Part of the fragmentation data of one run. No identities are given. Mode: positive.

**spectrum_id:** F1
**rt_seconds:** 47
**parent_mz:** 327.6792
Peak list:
> 225.112:1.00
> 327.684:0.16
> 244.082:0.08
> 262.094:0.07
> 188.129:0.07
> 214.073:0.05
> 206.137:0.04
> 246.125:0.04
> 189.134:0.03
> 285.111:0.03
> 255.105:0.03
> 216.104:0.02
> 158.121:0.02
> 142.016:0.02
END

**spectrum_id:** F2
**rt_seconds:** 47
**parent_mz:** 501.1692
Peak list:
> 465.188:1.00
> 296.030:0.59
> 260.057:0.40
> 466.189:0.27
> 298.030:0.25
> 188.128:0.18
> 242.048:0.16
> 212.034:0.15
> 317.116:0.11
> 297.035:0.08
> 335.125:0.08
> 189.128:0.08
> 295.037:0.07
> 202.052:0.07
END

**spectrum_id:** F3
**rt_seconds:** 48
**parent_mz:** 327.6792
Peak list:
> 225.111:1.00
> 327.676:0.18
> 244.085:0.13
> 188.126:0.12
> 214.074:0.08
> 206.138:0.07
> 262.098:0.05
> 246.124:0.05
> 227.110:0.04
> 169.020:0.03
> 232.082:0.03
> 189.130:0.02
> 161.029:0.02
> 204.085:0.02
END

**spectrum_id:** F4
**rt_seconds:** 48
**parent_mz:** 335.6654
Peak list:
> 206.138:1.00
> 212.035:0.18
> 260.057:0.16
> 188.127:0.13
> 207.140:0.13
> 233.097:0.08
> 230.048:0.07
> 213.038:0.05
> 170.121:0.05
> 242.044:0.04
> 241.050:0.04
> 130.153:0.04
> 182.026:0.04
> 278.066:0.03
END

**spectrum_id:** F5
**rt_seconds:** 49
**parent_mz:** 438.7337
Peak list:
> 206.138:1.00
> 260.058:0.21
> 335.128:0.11
> 207.142:0.10
> 212.035:0.07
> 242.046:0.06
> 170.118:0.05
> 230.047:0.05
> 188.128:0.05
> 233.098:0.04
> 390.119:0.03
> 278.069:0.03
> 261.061:0.03
> 336.126:0.02
END

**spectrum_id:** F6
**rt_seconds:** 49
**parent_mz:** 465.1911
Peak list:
> 465.186:1.00
> 334.121:0.47
> 260.057:0.46
> 212.037:0.32
> 230.048:0.23
> 335.130:0.21
> 278.067:0.20
> 261.060:0.13
> 287.098:0.13
> 242.045:0.12
> 243.045:0.12
> 261.145:0.12
> 201.043:0.11
> 316.101:0.11
END

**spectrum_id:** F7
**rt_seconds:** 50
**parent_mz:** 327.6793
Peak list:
> 225.111:1.00
> 327.678:0.35
> 188.126:0.26
> 246.123:0.19
> 244.087:0.18
> 226.108:0.08
> 206.137:0.07
> 262.092:0.05
> 214.075:0.05
> 197.087:0.05
> 123.050:0.05
> 227.103:0.04
> 285.115:0.04
> 152.062:0.04
END

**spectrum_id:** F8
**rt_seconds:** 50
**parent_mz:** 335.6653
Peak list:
> 206.138:1.00
> 260.056:0.31
> 230.047:0.22
> 242.045:0.15
> 212.035:0.13
> 188.130:0.10
> 213.037:0.09
> 278.068:0.09
> 261.062:0.06
> 202.049:0.06
> 301.084:0.06
> 157.988:0.05
> 182.025:0.04
> 207.138:0.04
END

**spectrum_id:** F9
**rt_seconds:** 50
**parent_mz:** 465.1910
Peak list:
> 465.185:1.00
> 260.057:0.34
> 334.116:0.34
> 335.123:0.26
> 204.055:0.21
> 259.050:0.17
> 316.110:0.16
> 212.036:0.15
> 242.044:0.15
> 205.062:0.14
> 188.127:0.14
> 230.044:0.13
> 202.051:0.12
> 243.055:0.12
END

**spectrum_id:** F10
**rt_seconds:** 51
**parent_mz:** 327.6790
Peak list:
> 225.110:1.00
> 327.675:0.32
> 188.124:0.08
> 214.075:0.07
> 226.113:0.06
> 206.138:0.05
> 246.122:0.05
> 81.959:0.04
> 160.028:0.03
> 194.087:0.03
> 262.099:0.03
> 142.013:0.03
> 207.099:0.03
> 188.025:0.02
END

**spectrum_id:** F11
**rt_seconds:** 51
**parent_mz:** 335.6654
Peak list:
> 206.138:1.00
> 260.056:0.40
> 212.035:0.17
> 188.125:0.14
> 207.139:0.12
> 202.052:0.07
> 230.044:0.06
> 102.055:0.06
> 233.095:0.06
> 172.005:0.05
> 283.074:0.05
> 242.045:0.05
> 205.069:0.04
> 278.068:0.04
END

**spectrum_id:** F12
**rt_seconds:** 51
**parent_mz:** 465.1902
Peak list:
> 465.188:1.00
> 260.058:0.54
> 334.116:0.53
> 335.125:0.34
> 188.128:0.19
> 259.054:0.18
> 446.174:0.18
> 278.070:0.17
> 286.101:0.16
> 261.055:0.13
> 316.108:0.13
> 242.045:0.13
> 213.041:0.13
> 212.038:0.12
END

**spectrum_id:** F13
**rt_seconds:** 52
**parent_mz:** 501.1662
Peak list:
> 465.189:1.00
> 296.035:0.72
> 260.061:0.35
> 335.125:0.30
> 212.037:0.28
> 298.033:0.18
> 466.192:0.18
> 188.124:0.13
> 230.044:0.13
> 463.199:0.12
> 283.075:0.10
> 206.133:0.09
> 242.049:0.09
> 467.205:0.09
END

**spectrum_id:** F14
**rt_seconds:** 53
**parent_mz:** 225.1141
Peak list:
> 225.110:1.00
> 142.017:0.35
> 159.077:0.26
> 174.089:0.19
> 84.050:0.19
> 188.132:0.19
> 214.077:0.19
> 196.067:0.14
> 206.145:0.13
> 204.082:0.13
> 155.054:0.12
> 170.118:0.11
> 114.021:0.11
> 182.086:0.11
END

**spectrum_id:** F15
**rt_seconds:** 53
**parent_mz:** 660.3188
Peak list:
> 455.188:1.00
> 250.059:0.21
> 456.188:0.19
> 322.115:0.18
> 457.190:0.11
> 453.187:0.11
> 268.064:0.10
> 458.178:0.09
> 454.194:0.08
> 267.114:0.07
> 335.104:0.06
> 327.125:0.06
> 325.127:0.06
> 437.174:0.05
END

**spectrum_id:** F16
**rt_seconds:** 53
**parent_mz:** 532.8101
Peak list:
> 225.111:1.00
> 327.679:0.92
> 328.178:0.42
> 328.679:0.11
> 188.127:0.08
> 226.116:0.07
> 244.085:0.06
> 206.137:0.06
> 329.177:0.04
> 329.672:0.03
> 227.106:0.03
> 170.118:0.02
> 214.079:0.02
> 246.132:0.02
END

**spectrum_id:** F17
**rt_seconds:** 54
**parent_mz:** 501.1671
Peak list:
> 465.188:1.00
> 260.058:0.83
> 296.035:0.80
> 188.129:0.61
> 298.034:0.36
> 230.045:0.25
> 466.187:0.24
> 337.062:0.18
> 335.127:0.18
> 467.188:0.17
> 242.050:0.16
> 261.060:0.15
> 338.062:0.14
> 499.145:0.12
END

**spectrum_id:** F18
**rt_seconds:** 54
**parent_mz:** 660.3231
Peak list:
> 455.185:1.00
> 456.187:0.36
> 325.126:0.21
> 454.193:0.19
> 437.177:0.15
> 322.111:0.14
> 250.053:0.13
> 457.189:0.13
> 453.189:0.12
> 268.061:0.10
> 335.106:0.08
> 327.126:0.07
> 206.145:0.06
> 323.121:0.06
END

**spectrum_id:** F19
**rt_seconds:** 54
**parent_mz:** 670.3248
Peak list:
> 465.190:1.00
> 335.124:0.28
> 260.060:0.24
> 466.198:0.21
> 212.039:0.18
> 390.119:0.16
> 261.063:0.09
> 188.123:0.07
> 467.195:0.07
> 278.062:0.07
> 465.276:0.06
> 205.065:0.06
> 447.177:0.06
> 258.040:0.06
END

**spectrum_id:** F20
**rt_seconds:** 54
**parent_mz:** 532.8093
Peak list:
> 225.112:1.00
> 327.675:0.45
> 328.181:0.18
> 188.129:0.10
> 244.082:0.09
> 328.681:0.05
> 226.112:0.03
> 329.670:0.02
> 330.170:0.02
END

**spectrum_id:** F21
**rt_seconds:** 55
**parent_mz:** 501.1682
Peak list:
> 465.193:1.00
> 260.060:0.90
> 296.033:0.73
> 188.128:0.58
> 242.046:0.30
> 212.036:0.23
> 298.031:0.22
> 466.185:0.19
> 337.059:0.14
> 278.065:0.13
> 335.134:0.12
> 390.122:0.11
> 297.039:0.11
> 463.195:0.09
END

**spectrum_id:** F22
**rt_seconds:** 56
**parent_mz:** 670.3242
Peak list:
> 465.185:1.00
> 260.056:0.38
> 335.126:0.32
> 466.183:0.16
> 463.183:0.15
> 230.050:0.14
> 212.033:0.13
> 205.063:0.10
> 390.158:0.09
> 211.040:0.08
> 206.145:0.08
> 467.187:0.08
> 447.178:0.08
> 390.119:0.08
END

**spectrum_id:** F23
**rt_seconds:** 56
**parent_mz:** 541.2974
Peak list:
> 206.136:1.00
> 465.183:0.47
> 260.058:0.17
> 335.120:0.12
> 188.124:0.12
> 466.189:0.12
> 207.139:0.12
> 242.047:0.09
> 335.663:0.08
> 233.102:0.07
> 390.112:0.07
> 212.035:0.06
> 278.074:0.04
> 258.054:0.04
END

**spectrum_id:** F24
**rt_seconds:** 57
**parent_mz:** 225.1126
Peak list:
> 142.021:1.00
> 188.124:0.94
> 214.079:0.85
> 181.100:0.49
> 186.072:0.44
> 141.018:0.44
> 103.088:0.43
> 169.018:0.41
> 201.967:0.40
> 102.057:0.34
> 209.101:0.32
> 206.134:0.20
END

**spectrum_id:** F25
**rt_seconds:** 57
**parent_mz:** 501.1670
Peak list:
> 465.188:1.00
> 296.032:0.95
> 260.059:0.59
> 188.127:0.29
> 298.034:0.27
> 335.124:0.27
> 230.047:0.19
> 466.191:0.17
> 301.084:0.16
> 212.039:0.16
> 297.041:0.13
> 278.066:0.12
> 261.060:0.12
> 278.024:0.09
END

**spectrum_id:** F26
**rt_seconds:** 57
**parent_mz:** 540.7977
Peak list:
> 206.138:1.00
> 465.189:0.45
> 260.058:0.13
> 466.195:0.11
> 207.144:0.09
> 242.044:0.08
> 233.097:0.07
> 335.124:0.07
> 188.127:0.05
> 335.664:0.05
> 212.036:0.05
> 261.057:0.04
> 278.072:0.04
> 184.006:0.04
END

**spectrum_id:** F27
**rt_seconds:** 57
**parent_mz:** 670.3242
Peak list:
> 465.189:1.00
> 260.057:0.45
> 466.197:0.27
> 335.125:0.20
> 317.119:0.18
> 242.043:0.12
> 463.183:0.12
> 212.037:0.11
> 244.048:0.11
> 278.066:0.11
> 230.045:0.10
> 467.197:0.08
> 301.078:0.08
> 390.115:0.08
END

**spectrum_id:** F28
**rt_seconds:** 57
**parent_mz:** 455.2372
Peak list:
> 435.225:1.00
> 206.138:0.61
> 250.055:0.20
> 305.165:0.19
> 268.062:0.17
> 230.097:0.17
> 306.167:0.15
> 325.123:0.13
> 193.046:0.13
> 277.099:0.13
> 212.084:0.12
> 436.225:0.09
> 437.176:0.08
> 435.492:0.08
END

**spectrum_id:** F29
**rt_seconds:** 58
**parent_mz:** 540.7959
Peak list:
> 206.138:1.00
> 465.189:0.51
> 260.056:0.24
> 335.122:0.13
> 466.188:0.11
> 207.142:0.10
> 242.047:0.10
> 467.196:0.08
> 336.158:0.05
> 390.125:0.04
> 261.056:0.04
> 170.119:0.03
> 240.037:0.03
> 333.127:0.03
END

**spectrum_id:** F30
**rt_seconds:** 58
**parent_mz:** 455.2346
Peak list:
> 435.226:1.00
> 360.157:0.32
> 206.139:0.31
> 436.225:0.22
> 437.229:0.15
> 291.077:0.12
> 207.143:0.11
> 305.163:0.11
> 238.058:0.10
> 453.202:0.10
> 230.097:0.09
> 249.087:0.09
> 436.175:0.09
> 248.106:0.08
END

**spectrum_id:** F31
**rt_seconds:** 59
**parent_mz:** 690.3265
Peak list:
> 485.194:1.00
> 487.187:0.55
> 449.220:0.52
> 244.084:0.49
> 374.143:0.27
> 486.200:0.26
> 485.237:0.24
> 214.077:0.19
> 375.148:0.15
> 450.226:0.15
> 217.076:0.14
> 362.013:0.12
> 488.159:0.11
> 298.077:0.09
END

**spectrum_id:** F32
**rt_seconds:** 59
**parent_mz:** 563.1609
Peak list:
> 465.186:1.00
> 358.032:0.80
> 260.057:0.70
> 205.065:0.34
> 340.004:0.31
> 242.048:0.30
> 399.045:0.27
> 230.045:0.24
> 464.184:0.21
> 261.060:0.19
> 333.139:0.18
> 228.122:0.17
> 188.121:0.16
> 335.111:0.16
END

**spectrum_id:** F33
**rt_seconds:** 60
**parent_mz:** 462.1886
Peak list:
> 316.110:1.00
> 462.182:0.83
> 259.049:0.78
> 188.129:0.73
> 334.115:0.71
> 278.064:0.64
> 260.054:0.60
> 446.177:0.52
> 286.096:0.48
> 277.063:0.43
> 335.130:0.43
> 204.055:0.38
> 447.186:0.32
> 391.123:0.31
END

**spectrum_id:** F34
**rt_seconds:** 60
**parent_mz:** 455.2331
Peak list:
> 435.224:1.00
> 206.138:0.52
> 230.094:0.24
> 436.237:0.24
> 305.161:0.23
> 322.110:0.13
> 325.124:0.12
> 250.054:0.11
> 437.179:0.09
> 238.053:0.08
> 233.041:0.07
> 305.103:0.07
> 324.108:0.07
> 251.104:0.07
END

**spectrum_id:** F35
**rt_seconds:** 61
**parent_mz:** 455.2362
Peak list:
> 435.227:1.00
> 206.138:0.43
> 436.227:0.32
> 250.052:0.16
> 248.104:0.14
> 102.057:0.11
> 322.114:0.07
> 202.070:0.07
> 305.158:0.07
> 453.198:0.07
> 268.061:0.07
> 247.118:0.06
> 326.126:0.06
> 309.112:0.05
END

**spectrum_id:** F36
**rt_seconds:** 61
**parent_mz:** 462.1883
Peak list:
> 334.119:1.00
> 260.056:0.97
> 462.187:0.92
> 259.052:0.60
> 188.123:0.42
> 277.062:0.42
> 230.042:0.37
> 262.059:0.36
> 335.130:0.32
> 214.019:0.30
> 242.044:0.28
> 332.146:0.27
> 204.054:0.26
> 392.119:0.25
END

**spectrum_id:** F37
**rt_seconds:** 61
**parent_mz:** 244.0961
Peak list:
> 244.095:1.00
> 242.226:0.33
> 106.225:0.13
END

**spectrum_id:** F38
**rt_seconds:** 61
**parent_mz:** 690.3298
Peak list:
> 485.191:1.00
> 449.210:0.73
> 374.149:0.59
> 487.187:0.48
> 486.197:0.43
> 244.085:0.33
> 262.093:0.15
> 338.100:0.14
> 226.073:0.14
> 214.072:0.13
> 272.084:0.11
> 242.052:0.11
> 267.055:0.11
> 349.138:0.10
END

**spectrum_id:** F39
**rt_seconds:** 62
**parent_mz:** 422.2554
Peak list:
> 217.122:1.00
> 206.138:0.31
> 320.192:0.28
> 216.117:0.25
> 218.125:0.20
> 228.104:0.13
> 215.148:0.13
> 305.106:0.10
> 358.166:0.10
> 321.386:0.09
> 323.656:0.04
> 411.437:0.04
END

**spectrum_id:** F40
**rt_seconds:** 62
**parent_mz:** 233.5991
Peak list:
> 206.140:1.00
> 230.045:0.81
> 172.009:0.52
> 212.039:0.48
> 184.007:0.43
> 207.163:0.36
> 76.078:0.32
> 155.996:0.31
> 182.021:0.29
> 129.997:0.26
> 232.090:0.25
> 213.038:0.25
> 207.128:0.21
> 157.979:0.20
END

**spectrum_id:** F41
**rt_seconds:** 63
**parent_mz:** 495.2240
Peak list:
> 449.215:1.00
> 290.091:0.82
> 262.097:0.70
> 244.088:0.69
> 374.151:0.36
> 450.225:0.26
> 375.153:0.25
> 214.077:0.21
> 272.099:0.18
> 275.161:0.16
> 357.151:0.15
> 285.107:0.14
> 291.135:0.14
> 243.796:0.13
END

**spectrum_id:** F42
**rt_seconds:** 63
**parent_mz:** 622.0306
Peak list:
> 622.030:1.00
> 540.012:0.16
> 353.953:0.09
> 476.012:0.09
> 290.016:0.08
> 246.978:0.07
> 351.961:0.07
> 186.961:0.06
> 252.956:0.06
> 254.927:0.06
> 271.978:0.06
> 477.984:0.05
> 185.978:0.05
> 230.046:0.05
END

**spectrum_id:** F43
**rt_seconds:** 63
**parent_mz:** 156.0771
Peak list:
> 156.078:1.00
> 100.225:0.02
END

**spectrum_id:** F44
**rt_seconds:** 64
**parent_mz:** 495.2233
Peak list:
> 449.212:1.00
> 290.088:0.56
> 262.096:0.52
> 374.146:0.48
> 244.082:0.47
> 450.214:0.27
> 291.087:0.25
> 232.083:0.20
> 214.073:0.19
> 245.085:0.19
> 188.135:0.18
> 246.075:0.18
> 288.068:0.18
> 360.138:0.17
END

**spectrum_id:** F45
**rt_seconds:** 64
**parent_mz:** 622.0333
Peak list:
> 540.010:1.00
> 248.917:0.36
> 540.990:0.33
> 477.993:0.30
> 331.945:0.26
> 334.938:0.22
> 243.938:0.19
> 251.919:0.18
> 168.974:0.17
> 229.923:0.17
> 393.966:0.17
> 191.952:0.17
> 308.003:0.17
> 411.984:0.15
END

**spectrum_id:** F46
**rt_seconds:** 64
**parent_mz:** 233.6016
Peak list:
> 232.097:1.00
> 206.143:0.93
> 188.129:0.67
> 184.000:0.63
> 230.046:0.38
> 171.067:0.36
> 160.134:0.31
> 212.031:0.28
> 170.102:0.19
> 153.994:0.15
> 188.243:0.12
END

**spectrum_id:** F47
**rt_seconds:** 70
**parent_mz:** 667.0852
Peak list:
> 622.026:1.00
> 393.971:0.15
> 623.026:0.11
> 409.047:0.08
> 455.984:0.08
> 538.013:0.07
> 265.024:0.07
> 268.993:0.07
> 374.141:0.06
> 353.957:0.06
> 269.933:0.06
> 371.970:0.06
> 274.928:0.05
> 558.053:0.05
END

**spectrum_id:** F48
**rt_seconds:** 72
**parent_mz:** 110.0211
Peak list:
> 110.020:1.00
> 98.512:0.62
> 89.507:0.24
> 87.008:0.20
> 96.996:0.03
END

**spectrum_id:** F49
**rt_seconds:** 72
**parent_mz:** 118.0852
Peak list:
> 118.087:1.00
> 99.056:0.18
END

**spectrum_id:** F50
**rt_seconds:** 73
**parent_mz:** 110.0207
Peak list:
> 89.507:1.00
> 110.018:0.61
> 98.512:0.54
> 87.505:0.20
> 99.535:0.16
> 98.532:0.10
> 99.013:0.09
> 91.885:0.05
END

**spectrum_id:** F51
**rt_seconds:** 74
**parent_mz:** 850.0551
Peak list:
> 850.050:1.00
> 807.992:0.81
> 237.943:0.18
> 675.976:0.18
> 235.982:0.18
> 378.955:0.17
> 808.980:0.16
> 808.496:0.15
> 629.860:0.15
> 563.956:0.14
> 812.611:0.14
> 495.176:0.13
> 808.141:0.13
> 388.914:0.13
END

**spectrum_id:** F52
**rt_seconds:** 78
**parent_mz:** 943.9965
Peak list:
> 737.979:1.00
> 835.248:0.72
> 228.114:0.68
> 825.851:0.60
> 531.869:0.54
> 757.974:0.54
> 560.879:0.51
> 622.019:0.49
> 736.884:0.39
> 670.943:0.24
> 900.002:0.21
> 702.847:0.16
END

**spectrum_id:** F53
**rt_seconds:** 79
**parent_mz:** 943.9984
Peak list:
> 943.987:1.00
> 588.087:0.26
> 818.279:0.25
> 229.139:0.25
> 163.072:0.24
> 692.964:0.23
> 718.748:0.20
> 476.827:0.19
> 313.964:0.17
> 433.924:0.17
> 608.691:0.17
> 206.135:0.16
> 342.048:0.16
> 643.781:0.16
END

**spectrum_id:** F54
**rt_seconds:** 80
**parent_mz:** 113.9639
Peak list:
> 114.090:1.00
> 113.969:0.22
> 113.061:0.19
> 114.128:0.05
END

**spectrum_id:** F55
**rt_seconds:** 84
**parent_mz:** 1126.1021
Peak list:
> 205.095:1.00
> 188.069:0.63
> 922.009:0.45
> 206.113:0.11
> 979.443:0.08
> 715.945:0.08
> 924.003:0.07
> 189.075:0.06
> 206.141:0.06
> 433.257:0.06
> 246.126:0.06
> 500.111:0.05
> 544.060:0.05
> 242.179:0.05
END

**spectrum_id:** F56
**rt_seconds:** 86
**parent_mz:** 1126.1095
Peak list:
> 205.094:1.00
> 922.008:0.38
> 188.069:0.30
> 923.015:0.16
> 913.340:0.13
> 563.877:0.11
> 1046.580:0.11
> 435.976:0.09
> 553.214:0.08
> 649.884:0.08
> 647.132:0.07
> 945.680:0.07
> 988.576:0.07
> 546.972:0.06
END

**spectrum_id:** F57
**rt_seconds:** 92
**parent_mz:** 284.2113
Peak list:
> 239.149:1.00
> 129.103:0.27
> 173.159:0.26
> 228.120:0.25
> 143.101:0.22
> 268.047:0.22
> 266.084:0.16
> 127.087:0.15
> 134.089:0.13
> 229.208:0.11
> 127.877:0.10
END

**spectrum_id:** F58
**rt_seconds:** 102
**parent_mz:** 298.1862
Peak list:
> 239.240:1.00
> 152.956:0.60
> 257.252:0.58
> 129.090:0.57
> 213.901:0.44
> 296.131:0.37
> 241.156:0.33
> 237.119:0.28
> 234.936:0.27
END

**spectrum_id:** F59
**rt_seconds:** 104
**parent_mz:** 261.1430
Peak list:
> 132.102:1.00
> 130.049:0.50
> 245.090:0.29
> 142.049:0.28
> 197.130:0.24
> 133.101:0.24
> 244.121:0.23
> 169.084:0.17
> 198.107:0.15
> 199.095:0.13
> 219.958:0.08
END

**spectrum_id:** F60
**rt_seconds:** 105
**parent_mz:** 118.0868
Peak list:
> 118.086:1.00
> 99.950:0.10
END

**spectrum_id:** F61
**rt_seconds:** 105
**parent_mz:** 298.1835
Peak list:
> 253.126:1.00
> 110.081:0.95
> 112.015:0.82
> 280.178:0.66
> 202.959:0.53
> 281.042:0.47
> 280.009:0.43
> 221.229:0.36
> 271.133:0.32
> 257.745:0.18
> 257.233:0.09
END

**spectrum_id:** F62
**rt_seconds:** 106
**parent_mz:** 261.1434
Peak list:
> 132.099:1.00
> 243.130:0.48
> 130.048:0.39
> 245.093:0.38
> 127.020:0.37
> 200.201:0.37
> 243.192:0.30
> 245.955:0.09
END

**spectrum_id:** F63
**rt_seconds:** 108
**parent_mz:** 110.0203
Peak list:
> 110.020:1.00
> 87.003:0.53
> 99.014:0.14
> 90.117:0.02
END

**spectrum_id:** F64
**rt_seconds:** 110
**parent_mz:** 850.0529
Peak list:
> 808.007:1.00
> 808.997:0.41
> 850.060:0.31
> 639.760:0.22
> 334.770:0.19
> 476.067:0.16
> 420.874:0.15
> 248.912:0.14
> 846.046:0.14
> 655.971:0.12
> 718.700:0.12
> 787.556:0.12
> 448.861:0.12
> 479.121:0.12
END

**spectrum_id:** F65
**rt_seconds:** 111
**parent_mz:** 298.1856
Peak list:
> 253.131:1.00
> 298.188:0.35
> 283.175:0.28
> 251.185:0.18
> 239.240:0.17
> 241.087:0.17
> 257.246:0.15
> 255.145:0.15
> 256.891:0.14
> 163.096:0.13
> 191.092:0.13
> 285.149:0.13
> 250.046:0.12
> 256.082:0.12
END

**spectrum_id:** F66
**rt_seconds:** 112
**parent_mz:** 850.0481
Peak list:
> 808.007:1.00
> 228.123:0.55
> 268.957:0.25
> 329.240:0.21
> 679.847:0.21
> 809.031:0.20
> 361.922:0.19
> 655.987:0.17
> 627.316:0.17
> 850.053:0.17
> 206.136:0.15
> 341.888:0.14
> 506.076:0.12
> 477.125:0.12
END

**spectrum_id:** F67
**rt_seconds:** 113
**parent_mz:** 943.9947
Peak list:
> 943.994:1.00
> 610.234:0.23
> 589.148:0.21
> 490.462:0.20
> 431.397:0.20
> 602.003:0.19
> 562.680:0.16
> 612.249:0.15
> 624.553:0.14
> 871.691:0.14
> 729.409:0.13
> 831.909:0.13
> 901.981:0.09
> 741.132:0.09
END

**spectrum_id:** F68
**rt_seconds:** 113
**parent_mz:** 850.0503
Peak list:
> 807.994:1.00
> 850.050:0.42
> 302.161:0.28
> 310.187:0.20
> 817.341:0.20
> 676.002:0.19
> 737.864:0.18
> 747.372:0.18
> 543.953:0.17
> 735.157:0.16
> 721.808:0.15
> 420.056:0.14
> 359.935:0.14
> 768.860:0.14
END

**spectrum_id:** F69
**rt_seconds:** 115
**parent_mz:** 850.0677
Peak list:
> 807.994:1.00
> 809.009:0.37
> 850.073:0.33
> 847.421:0.25
> 765.658:0.21
> 563.962:0.19
> 644.536:0.18
> 736.936:0.15
> 801.400:0.13
> 544.110:0.08
> 760.832:0.08
> 655.980:0.08
> 326.118:0.08
> 799.047:0.06
END

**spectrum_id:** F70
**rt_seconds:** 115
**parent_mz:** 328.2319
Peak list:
> 328.230:1.00
> 283.171:0.99
> 177.112:0.14
> 247.115:0.13
> 249.256:0.12
> 283.225:0.10
> 267.270:0.10
> 283.136:0.10
> 297.163:0.09
> 267.921:0.08
> 310.187:0.08
> 326.312:0.08
> 263.197:0.08
> 268.260:0.08
END

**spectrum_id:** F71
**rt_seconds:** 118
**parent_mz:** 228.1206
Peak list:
> 187.960:1.00
> 145.925:0.70
> 124.953:0.55
> 163.938:0.52
END

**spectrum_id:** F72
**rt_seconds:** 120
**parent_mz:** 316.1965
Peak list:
> 263.150:1.00
> 297.150:0.59
> 316.201:0.51
> 175.096:0.37
> 103.043:0.33
> 214.052:0.30
> 134.046:0.28
> 134.090:0.28
> 216.126:0.25
> 235.103:0.23
> 298.156:0.22
> 264.153:0.21
> 197.127:0.21
> 314.206:0.20
END

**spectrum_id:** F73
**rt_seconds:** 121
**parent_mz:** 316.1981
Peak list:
> 175.092:1.00
> 263.153:0.97
> 297.153:0.85
> 216.127:0.67
> 279.146:0.56
> 270.048:0.52
> 131.064:0.47
> 176.097:0.43
> 258.931:0.43
> 163.098:0.37
> 127.046:0.36
> 264.153:0.36
> 208.122:0.35
> 214.125:0.35
END

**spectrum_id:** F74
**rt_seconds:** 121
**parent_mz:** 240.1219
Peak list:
> 240.125:1.00
> 211.943:0.12
> 223.119:0.10
> 199.940:0.09
> 190.929:0.08
END

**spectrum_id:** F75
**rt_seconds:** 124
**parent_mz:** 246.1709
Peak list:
> 246.173:1.00
> 191.915:0.23
> 131.973:0.20
> 145.021:0.20
> 126.074:0.20
> 170.062:0.18
> 208.981:0.17
> 230.251:0.04
END

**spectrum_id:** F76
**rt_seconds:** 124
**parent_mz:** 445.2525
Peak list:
> 228.121:1.00
> 229.123:0.38
> 240.125:0.26
> 398.193:0.13
> 243.151:0.12
> 312.106:0.11
> 400.175:0.10
> 377.140:0.10
> 415.098:0.10
> 281.993:0.10
> 239.111:0.10
> 416.278:0.09
> 265.199:0.09
> 350.094:0.09
END

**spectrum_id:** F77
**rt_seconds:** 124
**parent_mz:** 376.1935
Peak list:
> 376.190:1.00
> 236.846:0.33
> 157.132:0.31
> 303.181:0.29
> 110.069:0.28
> 228.180:0.27
> 353.827:0.26
> 293.065:0.24
> 357.221:0.24
> 154.075:0.23
> 192.086:0.23
> 334.160:0.23
> 98.986:0.21
> 357.257:0.21
END

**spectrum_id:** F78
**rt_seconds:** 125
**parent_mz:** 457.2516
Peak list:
> 240.120:1.00
> 241.120:0.17
> 220.149:0.07
> 259.110:0.07
> 238.126:0.07
> 454.218:0.06
> 228.121:0.06
> 414.203:0.05
> 202.129:0.05
> 422.158:0.05
> 213.052:0.03
> 269.141:0.03
> 242.223:0.03
> 350.215:0.03
END

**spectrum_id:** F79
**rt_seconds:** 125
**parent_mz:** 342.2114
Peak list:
> 342.216:1.00
> 297.150:0.35
> 237.136:0.25
> 228.130:0.19
> 163.078:0.16
> 229.154:0.16
> 298.151:0.15
> 263.142:0.12
> 326.207:0.12
> 297.241:0.10
> 300.191:0.06
> 191.091:0.05
> 200.138:0.05
END

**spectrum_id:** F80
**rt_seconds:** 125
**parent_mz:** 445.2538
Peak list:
> 228.120:1.00
> 358.693:0.28
> 240.122:0.28
> 200.237:0.16
> 295.201:0.14
> 436.757:0.13
> 227.108:0.12
> 226.104:0.12
> 229.136:0.11
> 399.168:0.11
> 241.125:0.11
> 276.788:0.11
> 284.154:0.10
> 210.831:0.08
END

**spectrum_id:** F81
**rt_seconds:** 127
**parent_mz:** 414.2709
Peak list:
> 414.270:1.00
> 264.185:0.12
> 341.174:0.09
> 300.855:0.08
> 246.135:0.07
> 292.170:0.07
> 157.097:0.06
> 383.968:0.06
> 221.167:0.06
> 233.196:0.06
> 84.042:0.05
> 341.699:0.05
> 372.234:0.05
> 176.127:0.04
END

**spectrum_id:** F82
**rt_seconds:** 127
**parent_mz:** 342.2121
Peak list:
> 297.150:1.00
> 298.159:0.24
> 251.147:0.18
> 243.093:0.17
> 327.200:0.17
> 340.055:0.16
> 186.989:0.14
> 103.045:0.12
> 190.113:0.12
> 263.153:0.05
END

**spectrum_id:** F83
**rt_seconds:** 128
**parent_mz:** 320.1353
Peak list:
> 303.142:1.00
> 261.129:0.67
> 248.104:0.47
> 102.074:0.42
> 126.052:0.42
> 88.038:0.39
> 188.820:0.38
> 284.099:0.28
> 262.129:0.21
> 315.162:0.20
> 238.911:0.15
> 230.068:0.11
> 235.988:0.08
END

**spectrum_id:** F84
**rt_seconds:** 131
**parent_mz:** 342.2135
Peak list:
> 297.152:1.00
> 342.213:0.61
> 102.053:0.11
> 133.085:0.08
> 235.124:0.08
> 195.121:0.07
> 251.137:0.07
> 279.184:0.07
> 191.083:0.07
> 327.851:0.07
> 277.984:0.07
> 136.078:0.06
> 163.093:0.06
> 279.138:0.06
END

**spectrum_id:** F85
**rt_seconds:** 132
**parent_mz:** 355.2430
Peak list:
> 310.192:1.00
> 292.174:0.62
> 204.120:0.51
> 160.092:0.41
> 248.144:0.38
> 120.084:0.28
> 337.219:0.26
> 116.077:0.26
> 141.162:0.25
> 144.070:0.23
> 145.082:0.23
> 221.164:0.23
> 251.149:0.23
> 310.155:0.18
END

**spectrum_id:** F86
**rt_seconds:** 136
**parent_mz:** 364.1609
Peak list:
> 364.166:1.00
> 305.159:0.62
> 362.178:0.37
> 259.104:0.30
> 306.179:0.27
> 243.180:0.27
> 261.131:0.23
> 288.197:0.21
> 309.143:0.20
> 229.125:0.17
> 187.109:0.17
> 230.159:0.12
> 362.028:0.11
> 272.941:0.06
END

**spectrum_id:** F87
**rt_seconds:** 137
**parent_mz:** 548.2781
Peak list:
> 169.084:1.00
> 105.068:0.79
> 193.118:0.70
> 95.084:0.64
> 83.051:0.63
> 81.034:0.60
> 107.086:0.60
> 237.146:0.60
> 141.094:0.58
> 271.171:0.55
> 125.063:0.55
> 131.088:0.54
> 177.093:0.53
> 133.104:0.51
END

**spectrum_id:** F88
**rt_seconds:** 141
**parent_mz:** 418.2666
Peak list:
> 401.236:1.00
> 418.265:0.27
> 402.241:0.17
> 145.088:0.14
> 133.084:0.12
> 177.108:0.05
> 83.040:0.05
> 101.059:0.05
> 163.102:0.05
> 401.311:0.05
> 372.174:0.04
> 175.125:0.04
> 287.119:0.04
> 204.118:0.04
END

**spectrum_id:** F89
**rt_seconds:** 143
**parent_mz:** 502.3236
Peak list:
> 502.324:1.00
> 270.129:0.18
> 264.183:0.09
> 352.233:0.09
> 341.209:0.07
> 500.789:0.05
> 363.223:0.05
> 375.237:0.05
> 176.128:0.05
> 493.933:0.05
> 500.540:0.05
> 310.191:0.04
> 129.108:0.04
> 406.111:0.04
END

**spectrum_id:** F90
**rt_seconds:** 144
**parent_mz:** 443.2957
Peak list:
> 398.240:1.00
> 248.149:0.53
> 380.221:0.39
> 370.238:0.24
> 399.239:0.17
> 116.067:0.15
> 428.241:0.15
> 117.069:0.15
> 426.232:0.14
> 427.802:0.14
> 338.209:0.14
> 400.236:0.14
> 401.242:0.12
> 440.771:0.12
END

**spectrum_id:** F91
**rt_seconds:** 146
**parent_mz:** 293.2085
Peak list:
> 248.149:1.00
> 188.128:0.46
> 249.154:0.21
> 230.140:0.07
> 206.145:0.07
> 189.131:0.07
> 152.113:0.07
> 86.058:0.07
> 101.056:0.07
> 126.090:0.06
> 231.138:0.06
> 218.149:0.06
> 231.052:0.06
> 103.079:0.06
END

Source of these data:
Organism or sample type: Homo sapiens
Acquired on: maXis
Preparation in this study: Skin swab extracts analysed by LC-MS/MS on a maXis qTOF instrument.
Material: skin swab extract
Project: skin swabs
Tags: skin swabs, lesions
